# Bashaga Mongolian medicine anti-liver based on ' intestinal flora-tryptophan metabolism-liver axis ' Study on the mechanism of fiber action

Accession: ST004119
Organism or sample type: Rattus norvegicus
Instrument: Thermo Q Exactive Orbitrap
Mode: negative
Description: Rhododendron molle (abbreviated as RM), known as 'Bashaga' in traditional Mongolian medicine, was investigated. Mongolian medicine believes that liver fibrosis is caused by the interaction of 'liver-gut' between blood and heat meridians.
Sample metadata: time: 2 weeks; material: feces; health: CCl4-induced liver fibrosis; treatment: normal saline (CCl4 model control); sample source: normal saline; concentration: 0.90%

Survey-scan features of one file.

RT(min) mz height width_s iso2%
9.90 154.8677 2.4e4 26 -
9.90 154.0361 2.3e4 19 -
9.90 408.7905 2.2e4 17 -
9.94 106.0398 3.7e5 8 -
9.94 209.9184 8.9e4 96 -
9.94 165.8936 3.7e4 19 -
9.94 299.9188 3.5e4 38 -
9.94 224.8265 3.4e4 19 -
9.94 676.4912 3.4e4 38 -
9.94 565.3586 3.4e4 8 -
9.94 277.9063 3.2e4 32 -
9.94 440.1870 3.1e4 13 -
9.94 182.8994 2.7e4 19 -
9.94 235.8196 2.6e4 13 -
9.94 426.8014 2.1e4 15 -
9.94 262.9116 2.0e4 34 -
9.94 134.0348 2.0e4 26 -
9.97 378.3013 2.2e5 11 -
9.97 431.3166 1.2e5 11 -
9.97 127.8690 4.0e4 19 -
9.97 100.9246 2.4e4 26 -
10.01 507.3148 1.1e5 24 -
10.01 447.3479 9.0e4 9 -
10.01 146.9222 7.2e4 13 -
10.01 366.3012 5.5e4 13 -
10.01 430.8713 3.2e4 15 -
10.01 122.0316 2.6e4 13 -
10.01 157.9303 2.5e4 60 -
10.05 446.1322 2.9e5 6 -
10.05 456.1611 2.7e5 6 -
10.05 512.1354 2.6e5 6 -
10.05 327.2328 1.9e5 6 -
10.05 475.1640 8.6e4 6 -
10.05 425.1637 6.8e4 6 -
10.05 413.8811 5.3e4 41 -
10.05 535.4003 5.2e4 17 -
10.05 338.7609 4.4e4 11 -
10.05 493.3525 3.3e4 38 -
10.05 314.8787 3.1e4 23 -
10.05 354.8284 3.0e4 26 -
10.05 163.0027 2.6e4 44 -
10.05 138.0186 2.5e4 30 -
10.05 386.8617 2.3e4 24 -
10.08 511.3096 3.4e5 19 -
10.08 495.2787 9.7e4 21 -
10.08 306.8231 4.4e4 11 -
10.08 214.9528 2.7e4 28 -
10.08 398.8863 2.7e4 30 -
10.08 171.9459 2.7e4 53 -
10.12 491.2471 4.7e5 9 -
10.12 427.2981 4.2e5 11 -
10.12 433.3321 3.7e5 9 -
10.12 469.2570 2.3e5 26 -
10.12 425.3637 1.8e5 32 -
10.12 316.7786 7.0e4 11 -
10.12 257.8566 4.9e4 17 -
10.12 543.3360 4.6e4 11 -
10.12 218.8523 4.5e4 26 -
10.12 498.2976 4.3e4 19 -
10.12 123.9008 4.2e4 15 -
10.12 471.3479 3.9e4 21 -
10.12 208.8242 3.9e4 21 -
10.12 200.8507 3.8e4 47 -
10.12 519.3675 3.7e4 30 -
10.12 186.9106 3.3e4 23 -
10.12 286.8412 3.2e4 21 -
10.12 603.4263 3.1e4 13 -
10.12 177.0912 3.1e4 53 -
10.15 382.1452 2.1e5 8 -
10.15 438.1204 9.0e4 8 -
10.15 328.9038 8.8e4 53 -
10.15 116.9306 6.1e4 34 -
10.15 215.0012 5.5e4 30 -
10.15 342.8726 5.5e4 36 -
10.15 229.9156 4.9e4 26 -
10.15 211.9140 4.8e4 32 -
10.15 230.9008 4.0e4 19 -
10.15 378.7532 3.5e4 19 -
10.15 306.9190 3.2e4 34 -
10.15 481.8688 3.0e4 15 -
10.15 227.9059 2.8e4 17 -
10.15 427.8504 2.1e4 45 -
10.15 490.2365 1.8e4 15 -
10.19 285.2434 3.5e5 8 -
10.19 118.9256 3.5e5 21 -
10.19 134.8638 2.6e5 15 -
10.19 130.0399 9.9e4 15 -
10.19 148.9691 7.2e4 13 -
10.19 293.2123 7.2e4 8 -
10.19 171.0659 5.3e4 13 -
10.19 116.8941 3.0e4 8 -
10.22 163.1109 4.4e5 6 -
10.22 451.3794 2.1e5 26 -
10.22 699.3200 1.5e5 10 -
10.22 497.2941 1.5e5 21 -
10.22 253.1444 1.1e5 60 -
10.22 461.3637 8.1e4 17 -
10.22 214.8588 6.9e4 26 -
10.22 349.8340 2.5e4 23 -
10.22 525.2890 2.3e4 21 -
10.22 159.9853 2.1e4 19 -
10.22 415.8768 2.0e4 51 -
10.22 236.9495 1.9e4 13 -
10.26 432.1606 2.7e5 13 -
10.26 424.1285 1.4e5 9 -
10.26 352.2857 1.2e5 15 -
10.26 543.3762 8.5e4 15 -
10.26 295.9225 7.5e4 47 -
10.26 274.8854 5.0e4 34 -
10.26 198.9333 4.8e4 13 -
10.26 199.9110 4.3e4 15 -
10.26 140.9795 2.0e4 23 -
10.29 422.1323 3.7e5 9 -
10.29 451.1636 1.3e5 9 -
10.29 461.3276 7.8e4 8 -
10.29 163.9126 6.3e4 13 -
10.29 257.8463 6.3e4 64 -
10.29 157.9698 4.9e4 17 -
10.29 129.0059 2.5e4 17 -
10.29 213.0147 2.5e4 19 -
10.29 251.0923 2.2e4 38 -
10.33 426.1201 3.3e5 6 -
10.33 360.1165 2.8e5 6 -
10.33 339.1481 1.8e5 6 -
10.33 191.1070 5.8e4 13 -
10.33 356.9564 4.6e4 17 -
10.33 129.0545 2.0e4 36 -
10.36 222.8403 1.4e5 32 -
10.36 284.8411 1.4e5 32 -
10.36 267.9279 1.3e5 34 -
10.36 184.9151 1.2e5 70 -
10.36 352.9057 2.8e4 26 -
10.40 106.0398 2.3e5 13 -
10.40 377.2728 5.0e4 15 -
10.44 455.3167 4.0e5 9 -
10.44 429.1946 3.9e5 6 -
10.44 195.9968 3.5e5 32 -
10.44 550.3674 2.5e5 9 -
10.44 517.2620 2.5e5 11 -
10.44 643.3981 2.4e5 6 -
10.44 408.1608 2.2e5 13 -
10.44 194.9051 2.2e5 11 -
10.44 414.1268 2.1e5 11 -
10.44 180.9721 2.0e5 13 -
10.44 424.1560 1.9e5 13 -
10.44 452.9226 1.7e5 11 -
10.44 116.9310 1.7e5 13 -
10.44 396.8908 1.6e5 9 -
10.44 378.1507 1.6e5 13 -
10.44 116.9233 1.4e5 25 -
10.44 237.0612 1.1e5 32 -
10.44 328.9036 1.1e5 9 -
10.44 463.2891 8.3e4 17 -
10.44 537.8994 8.1e4 23 -
10.44 438.9320 7.2e4 11 -
10.44 116.9616 6.9e4 19 -
10.44 462.1413 6.6e4 11 -
10.44 115.9535 6.5e4 40 -
10.44 479.0834 3.6e4 13 -
10.44 343.9255 3.4e4 17 -
10.44 401.2365 2.7e4 21 -
10.44 200.9540 2.6e4 32 -
10.44 521.3843 2.4e4 15 -
10.44 491.2835 2.4e4 13 -
10.47 316.9476 3.1e5 11 -
10.47 181.0709 2.8e5 32 -
10.47 329.0279 2.6e5 9 -
10.47 353.9543 2.2e5 13 -
10.47 301.0330 2.2e5 11 -
10.47 285.9669 2.1e5 13 -
10.47 384.9355 2.0e5 11 -
10.47 279.2328 1.9e5 6 -
10.47 115.9151 1.8e5 13 -
10.47 781.3048 1.8e5 13 -
10.47 356.0469 1.4e5 11 -
10.47 458.2937 1.3e5 6 -
10.47 328.0521 1.2e5 15 -
10.47 382.1608 1.1e5 11 -
10.47 520.9100 1.1e5 11 -
10.47 273.0383 9.0e4 9 -
10.47 466.1663 8.9e4 9 -
10.47 263.9849 8.9e4 32 -
10.47 421.9419 8.8e4 13 -
10.47 427.1632 8.0e4 11 -
10.47 180.8392 7.7e4 26 -
10.47 331.0251 7.7e4 11 -
10.47 303.0300 6.7e4 15 -
10.47 489.9297 6.7e4 15 -
10.47 331.9724 6.6e4 15 -
10.47 219.9464 6.3e4 17 -
10.47 265.0565 4.0e4 25 -
10.47 154.0360 2.5e4 21 -
10.47 157.0508 2.2e4 28 -
10.51 575.2680 2.8e5 8 -
10.51 115.9156 1.5e5 23 -
10.51 116.9316 1.5e5 53 -
10.51 176.8424 1.5e5 34 -
10.51 209.0661 9.0e4 53 -
10.51 178.8392 8.1e4 13 -
10.51 122.0316 7.8e4 11 -
